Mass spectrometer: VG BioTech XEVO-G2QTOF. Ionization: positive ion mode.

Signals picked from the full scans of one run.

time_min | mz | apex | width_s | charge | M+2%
6.99 | 128.949 | 1.9e2 | 5 | - | -
6.99 | 112.520 | 1.7e2 | 2 | - | -
6.99 | 131.532 | 1.3e2 | 4 | - | -
7.00 | 449.113 | 1.2e2 | 2 | - | -
7.00 | 184.987 | 3.4e2 | 5 | - | -
7.00 | 130.967 | 1.7e2 | 3 | - | -
7.00 | 158.005 | 1.1e2 | 3 | - | -
7.01 | 154.986 | 1.5e2 | 2 | - | -
7.01 | 149.928 | 1.3e2 | 2 | - | -
7.01 | 163.035 | 2.5e2 | 5 | - | -
7.01 | 130.048 | 1.4e2 | 1 | - | -
7.01 | 224.167 | 1.1e2 | 2 | - | -
7.01 | 171.136 | 1.2e2 | 2 | - | -
7.01 | 156.986 | 1.1e2 | 2 | - | -
7.02 | 142.122 | 1.8e2 | 2 | - | -
7.02 | 147.931 | 1.6e2 | 2 | - | -
7.02 | 199.174 | 1.3e2 | 5 | - | -
7.03 | 110.019 | 3.9e2 | 2 | - | -
7.03 | 163.039 | 2.3e2 | 4 | - | -
7.03 | 169.972 | 1.8e2 | 4 | - | -
7.03 | 183.140 | 1.8e2 | 1 | - | -
7.03 | 158.002 | 1.7e2 | 1 | - | -
7.03 | 182.986 | 1.5e2 | 2 | - | -
7.03 | 199.165 | 1.8e2 | 5 | - | -
7.03 | 167.144 | 1.4e2 | 5 | - | -
7.03 | 90.500 | 1.2e2 | 3 | - | -
7.04 | 141.979 | 1.4e2 | 2 | - | -
7.04 | 102.034 | 1.5e2 | 4 | - | -
7.04 | 148.061 | 1.3e2 | 9 | - | -
7.05 | 130.967 | 1.3e2 | 6 | - | -
7.05 | 188.957 | 1.7e2 | 4 | - | -
7.05 | 171.134 | 1.4e2 | 2 | - | -
7.05 | 112.516 | 1.2e2 | 2 | - | -
7.07 | 94.044 | 1.3e2 | 3 | - | -
7.07 | 147.117 | 1.3e2 | 4 | - | -
7.09 | 355.099 | 2.3e2 | 3 | - | -
7.09 | 142.121 | 1.9e2 | 2 | - | -
7.09 | 182.987 | 1.4e2 | 1 | - | -
7.09 | 186.982 | 1.3e2 | 4 | - | -
7.09 | 90.506 | 3.1e2 | 3 | - | -
7.09 | 169.977 | 2.2e2 | 7 | - | -
7.10 | 295.223 | 1.4e2 | 4 | - | -
7.10 | 190.958 | 1.7e2 | 1 | - | -
7.10 | 111.523 | 1.4e2 | 2 | - | -
7.10 | 253.219 | 1.1e2 | 4 | - | -
7.11 | 223.991 | 1.6e2 | 3 | - | -
7.11 | 185.152 | 1.9e2 | 2 | - | -
7.11 | 225.151 | 1.3e2 | 3 | - | -
7.11 | 113.058 | 1.2e2 | 2 | - | -
7.12 | 183.136 | 1.8e2 | 3 | - | -
7.13 | 293.215 | 2.0e2 | 1 | - | -
7.13 | 165.980 | 1.5e2 | 1 | - | -
7.13 | 130.009 | 1.3e2 | 2 | - | -
7.13 | 211.174 | 1.7e2 | 3 | - | -
7.13 | 149.931 | 1.4e2 | 3 | - | -
7.14 | 142.124 | 1.4e2 | 1 | - | -
7.14 | 148.057 | 1.3e2 | 2 | - | -
7.14 | 176.096 | 1.1e2 | 3 | - | -
7.14 | 199.172 | 1.3e2 | 2 | - | -
7.15 | 112.518 | 2.1e2 | 2 | - | -
7.15 | 165.978 | 1.3e2 | 1 | - | -
7.15 | 139.987 | 3.5e2 | 5 | - | -
7.15 | 529.180 | 1.5e2 | 2 | - | -
7.15 | 537.213 | 1.2e2 | 3 | - | -
7.16 | 181.158 | 1.4e2 | 2 | - | -
7.16 | 223.983 | 1.3e2 | 2 | - | -
7.16 | 169.975 | 2.3e2 | 4 | - | -
7.16 | 185.153 | 1.6e2 | 2 | - | -
7.16 | 355.102 | 1.1e2 | 1 | - | -
7.17 | 163.036 | 3.2e2 | 3 | - | -
7.17 | 113.017 | 2.1e2 | 5 | - | -
7.17 | 195.991 | 1.6e2 | 3 | - | -
7.17 | 141.982 | 1.5e2 | 4 | - | -
7.17 | 343.225 | 1.1e2 | 2 | - | -
7.18 | 293.211 | 1.2e2 | 6 | - | -
7.18 | 111.521 | 2.9e2 | 2 | - | -
7.18 | 223.988 | 1.6e2 | 2 | - | -
7.18 | 128.953 | 1.1e2 | 5 | - | -
7.18 | 153.125 | 1.7e2 | 2 | - | -
7.18 | 253.219 | 1.4e2 | 3 | - | -
7.19 | 163.040 | 2.2e2 | 4 | - | -
7.19 | 89.509 | 1.2e2 | 2 | - | -
7.19 | 156.990 | 1.2e2 | 5 | - | -
7.19 | 158.002 | 2.0e2 | 4 | - | -
7.19 | 182.982 | 1.2e2 | 4 | - | -
7.20 | 186.954 | 2.0e2 | 5 | - | -
7.20 | 184.988 | 1.9e2 | 1 | - | -
7.20 | 130.049 | 1.6e2 | 1 | - | -
7.21 | 183.138 | 1.4e2 | 1 | - | -
7.21 | 190.959 | 1.6e2 | 6 | - | -
7.21 | 195.991 | 1.2e2 | 2 | - | -
7.22 | 142.121 | 2.1e2 | 6 | - | -
7.22 | 185.151 | 1.6e2 | 3 | - | -
7.22 | 111.520 | 2.8e2 | 6 | - | -
7.22 | 163.042 | 2.2e2 | 1 | - | -
7.22 | 90.503 | 1.7e2 | 4 | - | -
7.22 | 467.235 | 1.7e2 | 3 | - | -
7.23 | 467.249 | 1.9e2 | 5 | - | -
7.23 | 148.057 | 1.4e2 | 3 | - | -
7.23 | 343.228 | 1.1e2 | 3 | - | -
7.25 | 102.033 | 1.7e2 | 4 | - | -
7.26 | 149.130 | 1.4e2 | 4 | - | -
7.26 | 199.986 | 1.2e2 | 4 | - | -
7.26 | 112.518 | 1.2e2 | 5 | - | -
7.26 | 113.016 | 1.9e2 | 1 | - | -
7.27 | 269.210 | 1.1e2 | 5 | - | -
7.28 | 128.949 | 1.5e2 | 5 | - | -
7.28 | 188.957 | 1.2e2 | 4 | - | -
7.28 | 223.985 | 1.2e2 | 2 | - | -
7.29 | 204.137 | 2.2e2 | 2 | - | -
7.29 | 228.267 | 2.0e2 | 5 | - | -
7.29 | 449.117 | 1.6e2 | 2 | - | -
7.30 | 169.980 | 2.1e2 | 2 | - | -
7.30 | 91.500 | 1.4e2 | 1 | - | -
7.30 | 199.168 | 2.2e2 | 3 | - | -
7.30 | 128.952 | 2.0e2 | 3 | - | -
7.30 | 228.272 | 1.6e2 | 2 | - | -
7.31 | 130.967 | 1.3e2 | 4 | - | -
7.31 | 171.135 | 1.2e2 | 3 | - | -
7.31 | 130.051 | 1.8e2 | 2 | - | -
7.31 | 449.111 | 1.3e2 | 5 | - | -
7.31 | 483.232 | 1.2e2 | 1 | - | -
7.32 | 112.520 | 1.3e2 | 2 | - | -
7.32 | 149.934 | 1.3e2 | 2 | - | -
7.32 | 131.534 | 1.2e2 | 2 | - | -
7.33 | 139.988 | 2.9e2 | 18 | - | -
7.33 | 171.148 | 1.5e2 | 3 | - | -
7.33 | 343.286 | 1.5e2 | 3 | - | -
7.33 | 223.990 | 1.6e2 | 11 | - | -
7.34 | 230.247 | 3.0e2 | 2 | - | -
7.34 | 112.515 | 1.5e2 | 1 | - | -
7.34 | 141.986 | 1.5e2 | 1 | - | -
7.34 | 140.993 | 1.3e2 | 5 | - | -
7.34 | 253.215 | 2.8e2 | 4 | - | -
7.35 | 188.956 | 1.8e2 | 3 | - | -
7.35 | 182.981 | 1.4e2 | 3 | - | -
7.35 | 188.961 | 1.6e2 | 2 | - | -
7.36 | 142.121 | 1.5e2 | 3 | - | -
7.37 | 163.035 | 2.6e2 | 5 | - | -
7.37 | 293.212 | 1.2e2 | 3 | - | -
7.37 | 147.928 | 1.2e2 | 6 | - | -
7.37 | 186.978 | 1.9e2 | 3 | - | -
7.37 | 269.208 | 1.4e2 | 1 | - | -
7.38 | 149.931 | 1.6e2 | 3 | - | -
7.38 | 130.048 | 1.5e2 | 5 | - | -
7.38 | 343.292 | 1.3e2 | 7 | - | -
7.38 | 112.516 | 1.9e2 | 3 | - | -
7.38 | 381.080 | 1.3e2 | 1 | - | -
7.39 | 156.989 | 1.7e2 | 10 | - | -
7.39 | 141.981 | 1.4e2 | 5 | - | -
7.39 | 237.183 | 1.2e2 | 3 | - | -
7.42 | 251.197 | 1.3e2 | 7 | - | -
7.42 | 182.962 | 1.2e2 | 6 | - | -
7.42 | 211.169 | 1.2e2 | 5 | - | -
7.42 | 157.999 | 1.3e2 | 5 | - | -
7.43 | 141.985 | 1.6e2 | 6 | - | -
7.43 | 148.061 | 1.4e2 | 7 | - | -
7.44 | 261.052 | 3.5e2 | 4 | - | -
7.44 | 169.979 | 1.6e2 | 7 | - | -
7.44 | 91.503 | 1.5e2 | 5 | - | -
7.44 | 367.191 | 1.3e2 | 1 | - | -
7.45 | 171.148 | 1.3e2 | 6 | - | -
7.45 | 154.992 | 1.1e2 | 3 | - | -
7.46 | 111.521 | 3.3e2 | 4 | - | -
7.46 | 158.034 | 1.1e2 | 2 | - | -
7.47 | 148.058 | 1.4e2 | 3 | - | -
7.48 | 906.085 | 1.3e2 | 3 | - | -
7.48 | 449.113 | 1.2e2 | 5 | - | -
7.48 | 128.949 | 1.2e2 | 4 | - | -
7.48 | 111.524 | 1.2e2 | 5 | - | -
7.49 | 197.151 | 2.0e2 | 3 | - | -
7.49 | 112.520 | 1.5e2 | 4 | - | -
7.49 | 176.096 | 1.4e2 | 2 | - | -
7.49 | 188.955 | 1.5e2 | 3 | - | -
7.49 | 171.152 | 1.5e2 | 2 | - | -
7.49 | 251.134 | 1.2e2 | 2 | - | -
7.50 | 163.039 | 2.9e2 | 4 | - | -
7.50 | 91.502 | 1.6e2 | 3 | - | -
7.51 | 674.370 | 1.4e2 | 1 | - | -
7.52 | 112.521 | 1.8e2 | 1 | - | -
7.52 | 387.178 | 1.4e2 | 2 | - | -
7.52 | 141.981 | 1.3e2 | 4 | - | -
7.52 | 190.956 | 1.4e2 | 3 | - | -
7.53 | 674.377 | 2.1e2 | 3 | - | -
7.53 | 251.141 | 1.3e2 | 3 | - | -
7.54 | 449.103 | 2.2e2 | 3 | - | -
7.54 | 195.992 | 1.2e2 | 3 | - | -
7.56 | 153.128 | 1.9e2 | 5 | - | -
7.56 | 128.950 | 1.9e2 | 3 | - | -
7.56 | 102.033 | 1.8e2 | 4 | - | -
7.56 | 674.369 | 1.8e2 | 6 | - | -
7.56 | 91.504 | 1.7e2 | 3 | - | -
7.56 | 131.536 | 1.6e2 | 2 | - | -
7.56 | 112.516 | 1.3e2 | 4 | - | -
7.56 | 140.997 | 1.3e2 | 4 | - | -
7.57 | 269.209 | 1.5e2 | 3 | - | -
7.57 | 111.524 | 1.5e2 | 4 | - | -
7.57 | 253.215 | 1.1e2 | 3 | - | -
7.57 | 169.978 | 1.8e2 | 3 | - | -
7.58 | 130.005 | 1.2e2 | 6 | - | -
7.58 | 171.149 | 1.9e2 | 3 | - | -
7.58 | 130.047 | 1.2e2 | 5 | - | -
7.59 | 142.122 | 2.1e2 | 5 | - | -
7.59 | 674.377 | 1.5e2 | 2 | - | -
7.59 | 148.057 | 1.4e2 | 2 | - | -
7.59 | 153.124 | 1.7e2 | 2 | - | -
7.60 | 139.987 | 3.1e2 | 8 | - | -
7.60 | 182.960 | 1.2e2 | 1 | - | -
7.60 | 111.521 | 3.3e2 | 6 | - | -
7.60 | 182.983 | 1.3e2 | 2 | - | -
7.60 | 156.988 | 1.3e2 | 1 | - | -
7.60 | 112.519 | 1.2e2 | 1 | - | -
7.60 | 163.036 | 3.0e2 | 1 | - | -
7.60 | 186.982 | 1.6e2 | 3 | - | -
7.60 | 94.046 | 1.2e2 | 1 | - | -
7.61 | 355.096 | 1.2e2 | 2 | - | -
7.61 | 113.018 | 2.0e2 | 4 | - | -
7.62 | 169.975 | 1.8e2 | 3 | - | -
7.62 | 281.244 | 1.8e2 | 2 | - | -
7.62 | 213.185 | 1.3e2 | 6 | - | -
7.63 | 141.982 | 1.6e2 | 3 | - | -
7.63 | 186.987 | 1.3e2 | 2 | - | -
7.63 | 269.211 | 2.2e2 | 2 | - | -
7.63 | 449.103 | 2.0e2 | 3 | - | -
7.64 | 197.153 | 1.9e2 | 1 | - | -
7.64 | 186.978 | 1.6e2 | 2 | - | -
7.64 | 140.994 | 1.2e2 | 2 | - | -
7.64 | 195.992 | 1.4e2 | 1 | - | -
7.65 | 186.955 | 2.0e2 | 2 | - | -
7.65 | 251.198 | 1.9e2 | 1 | - | -
7.65 | 158.002 | 1.7e2 | 1 | - | -
7.65 | 269.217 | 1.1e2 | 2 | - | -
7.66 | 112.521 | 2.1e2 | 3 | - | -
7.66 | 223.987 | 1.5e2 | 2 | - | -
7.66 | 281.249 | 1.4e2 | 3 | - | -
7.66 | 190.960 | 1.2e2 | 4 | - | -
7.66 | 308.103 | 2.0e2 | 2 | - | -
7.67 | 130.051 | 1.6e2 | 1 | - | -
7.67 | 308.087 | 1.2e2 | 1 | - | -
7.67 | 475.175 | 1.2e2 | 6 | - | -
7.68 | 308.117 | 1.8e2 | 5 | - | -
7.68 | 130.966 | 1.4e2 | 5 | - | -
7.68 | 269.204 | 1.3e2 | 4 | - | -
7.68 | 529.220 | 2.7e2 | 6 | - | -
7.68 | 1023.387 | 2.1e2 | 5 | - | -
7.68 | 551.162 | 2.0e2 | 5 | - | -
7.68 | 328.626 | 2.0e2 | 4 | - | -
7.69 | 325.586 | 3.5e2 | 5 | - | -
7.69 | 1038.422 | 2.4e2 | 4 | - | -
7.69 | 172.171 | 2.0e2 | 4 | - | -
7.69 | 514.213 | 1.5e2 | 4 | - | -
7.69 | 651.142 | 1.5e2 | 3 | - | -
7.69 | 593.121 | 1.3e2 | 4 | - | -
7.73 | 550.149 | 3.6e2 | 4 | - | -
7.73 | 308.111 | 3.0e2 | 6 | 2 | -
7.73 | 1022.364 | 2.7e2 | 6 | - | -
7.73 | 130.050 | 1.9e2 | 5 | - | -
7.73 | 148.059 | 1.5e2 | 6 | - | -
7.73 | 1059.316 | 1.4e2 | 4 | - | -
7.73 | 533.172 | 1.3e2 | 5 | - | -
7.74 | 324.090 | 2.5e2 | 5 | - | -
7.74 | 305.568 | 2.3e2 | 2 | - | -
7.74 | 171.148 | 1.8e2 | 6 | - | -
7.74 | 345.603 | 1.8e2 | 6 | 2 | -
7.74 | 1059.348 | 1.2e2 | 5 | - | -
7.75 | 528.236 | 3.3e2 | 6 | - | -
7.75 | 251.194 | 1.6e2 | 3 | - | -
7.75 | 251.205 | 1.6e2 | 7 | - | -
7.75 | 186.983 | 1.6e2 | 3 | - | -
7.76 | 90.503 | 2.8e2 | 2 | - | -
7.77 | 550.162 | 1.7e2 | 3 | - | -
7.77 | 326.074 | 1.3e2 | 3 | - | -
7.77 | 182.962 | 1.3e2 | 5 | - | -
7.77 | 153.122 | 1.3e2 | 2 | - | -
7.77 | 297.243 | 1.5e2 | 6 | - | -
7.78 | 111.520 | 2.9e2 | 4 | - | -
7.78 | 156.991 | 2.1e2 | 3 | - | -
7.78 | 147.930 | 1.8e2 | 3 | - | -
7.78 | 158.965 | 1.8e2 | 3 | - | -
7.79 | 199.170 | 1.5e2 | 5 | - | -
7.79 | 112.519 | 1.4e2 | 2 | - | -
7.79 | 190.956 | 1.4e2 | 6 | - | -
7.79 | 163.040 | 2.9e2 | 2 | - | -
7.79 | 213.180 | 1.1e2 | 2 | - | -
7.80 | 449.105 | 1.6e2 | 2 | - | -
7.82 | 297.244 | 1.3e2 | 1 | - | -
7.82 | 224.166 | 1.3e2 | 3 | - | -
7.83 | 102.033 | 1.5e2 | 1 | - | -
7.83 | 186.978 | 1.4e2 | 3 | - | -
7.83 | 251.197 | 1.3e2 | 2 | - | -
7.83 | 495.234 | 1.1e2 | 1 | - | -
7.84 | 149.931 | 1.7e2 | 3 | - | -
7.84 | 113.017 | 2.7e2 | 5 | - | -
7.85 | 139.986 | 2.5e2 | 6 | - | -
7.85 | 158.984 | 1.4e2 | 1 | - | -
7.85 | 111.521 | 2.7e2 | 3 | - | -
7.85 | 148.061 | 1.5e2 | 4 | - | -
7.85 | 171.146 | 1.3e2 | 4 | - | -
7.85 | 511.198 | 3.6e2 | 6 | - | -
7.85 | 199.168 | 1.5e2 | 6 | - | -
7.85 | 128.953 | 1.4e2 | 5 | - | -
7.86 | 223.985 | 1.7e2 | 2 | - | -
7.86 | 91.506 | 1.4e2 | 5 | - | -
7.86 | 282.250 | 1.2e2 | 4 | - | -
7.88 | 160.098 | 2.2e2 | 2 | - | -
7.88 | 163.147 | 1.3e2 | 3 | - | -
7.89 | 184.987 | 3.5e2 | 3 | - | -
7.89 | 110.020 | 2.5e2 | 4 | - | -
7.89 | 186.979 | 1.3e2 | 3 | - | -
7.89 | 149.929 | 1.6e2 | 4 | - | -
7.89 | 295.230 | 1.5e2 | 1 | - | -
7.89 | 153.131 | 1.3e2 | 4 | - | -
7.90 | 269.211 | 2.8e2 | 1 | - | -
7.90 | 111.523 | 2.4e2 | 5 | - | -
7.90 | 186.981 | 1.2e2 | 2 | - | -
7.91 | 190.957 | 1.7e2 | 4 | - | -
7.91 | 112.518 | 3.2e2 | 4 | - | -
7.91 | 251.199 | 1.9e2 | 2 | - | -
7.91 | 186.955 | 1.4e2 | 2 | - | -
7.92 | 269.208 | 1.9e2 | 1 | - | -
7.92 | 141.981 | 2.2e2 | 3 | - | -
7.92 | 151.034 | 1.6e2 | 2 | - | -
7.93 | 148.062 | 2.3e2 | 5 | - | -
7.93 | 153.127 | 1.8e2 | 4 | - | -
7.93 | 148.057 | 1.3e2 | 5 | - | -
7.93 | 227.201 | 1.2e2 | 2 | - | -
7.94 | 213.186 | 2.1e2 | 3 | - | -
7.94 | 139.988 | 3.5e2 | 5 | - | -
7.94 | 156.991 | 1.7e2 | 6 | - | -
7.94 | 279.233 | 1.4e2 | 1 | - | -
7.95 | 186.976 | 1.9e2 | 2 | - | -
7.95 | 91.504 | 1.7e2 | 1 | - | -
7.95 | 251.200 | 1.9e2 | 4 | - | -
7.95 | 223.988 | 1.4e2 | 4 | - | -
7.96 | 131.533 | 1.6e2 | 1 | - | -
7.96 | 295.230 | 2.4e2 | 2 | - | -
7.96 | 163.041 | 2.2e2 | 3 | - | -
7.96 | 186.981 | 2.1e2 | 1 | - | -
7.96 | 142.123 | 1.6e2 | 4 | - | -
7.97 | 163.035 | 1.4e2 | 2 | - | -
7.97 | 130.049 | 1.6e2 | 9 | - | -
7.97 | 158.002 | 1.6e2 | 4 | - | -
7.97 | 169.976 | 1.9e2 | 7 | - | -
7.98 | 111.525 | 1.8e2 | 2 | - | -
7.98 | 239.202 | 1.7e2 | 1 | - | -
7.98 | 190.962 | 1.5e2 | 2 | - | -
7.98 | 140.993 | 1.4e2 | 2 | - | -
7.99 | 147.933 | 1.5e2 | 2 | - | -
7.99 | 213.190 | 1.1e2 | 2 | - | -
7.99 | 199.167 | 1.3e2 | 5 | - | -
7.99 | 130.965 | 1.2e2 | 4 | - | -
7.99 | 153.129 | 1.5e2 | 3 | - | -
8.00 | 90.506 | 3.9e2 | 4 | - | -
8.00 | 130.049 | 2.0e2 | 3 | - | -
8.00 | 169.982 | 1.7e2 | 1 | - | -
8.01 | 295.224 | 2.2e2 | 3 | - | -
8.01 | 99.514 | 1.4e2 | 2 | - | -
8.01 | 156.992 | 1.3e2 | 2 | - | -
8.01 | 158.962 | 3.9e2 | 6 | - | -
8.01 | 176.096 | 1.5e2 | 1 | - | -
8.02 | 128.108 | 1.3e2 | 2 | - | -
8.02 | 355.103 | 1.2e2 | 4 | - | -
8.02 | 281.249 | 3.7e2 | 6 | - | -
8.02 | 182.963 | 1.5e2 | 2 | - | -
8.02 | 224.167 | 1.3e2 | 3 | - | -
8.02 | 297.243 | 1.2e2 | 4 | - | -
8.03 | 156.987 | 1.3e2 | 7 | - | -
8.03 | 158.000 | 1.6e2 | 3 | - | -
8.03 | 251.141 | 1.6e2 | 3 | - | -
8.03 | 160.094 | 1.3e2 | 7 | - | -
8.03 | 148.063 | 1.2e2 | 4 | - | -
8.03 | 139.987 | 3.5e2 | 5 | - | -
8.03 | 148.058 | 2.0e2 | 5 | - | -
8.03 | 142.124 | 1.9e2 | 6 | - | -
8.03 | 295.230 | 1.2e2 | 2 | - | -
8.06 | 251.201 | 1.4e2 | 4 | - | -
8.06 | 131.532 | 1.2e2 | 3 | - | -
8.06 | 113.016 | 2.8e2 | 2 | - | -
8.06 | 279.231 | 1.4e2 | 3 | - | -
8.07 | 129.126 | 1.8e2 | 4 | - | -
8.07 | 128.952 | 1.2e2 | 4 | - | -
8.08 | 90.504 | 3.6e2 | 2 | - | -
8.08 | 190.958 | 2.0e2 | 2 | - | -
8.09 | 199.171 | 1.7e2 | 3 | - | -
8.09 | 547.208 | 1.6e2 | 3 | - | -
8.09 | 94.043 | 1.4e2 | 4 | - | -
8.09 | 131.536 | 1.1e2 | 2 | - | -
8.10 | 186.980 | 1.7e2 | 2 | - | -
8.10 | 181.160 | 1.2e2 | 2 | - | -
8.11 | 90.506 | 3.3e2 | 3 | - | -
8.11 | 139.988 | 2.6e2 | 2 | - | -
8.11 | 163.039 | 2.2e2 | 3 | - | -
8.11 | 91.504 | 1.9e2 | 2 | - | -
8.11 | 554.307 | 1.5e2 | 1 | - | -
8.11 | 153.128 | 1.2e2 | 3 | - | -
8.11 | 182.960 | 1.2e2 | 2 | - | -
8.11 | 160.098 | 1.7e2 | 3 | - | -
8.12 | 158.957 | 2.7e2 | 2 | - | -
8.12 | 141.983 | 1.7e2 | 7 | - | -
8.12 | 223.991 | 1.4e2 | 7 | - | -
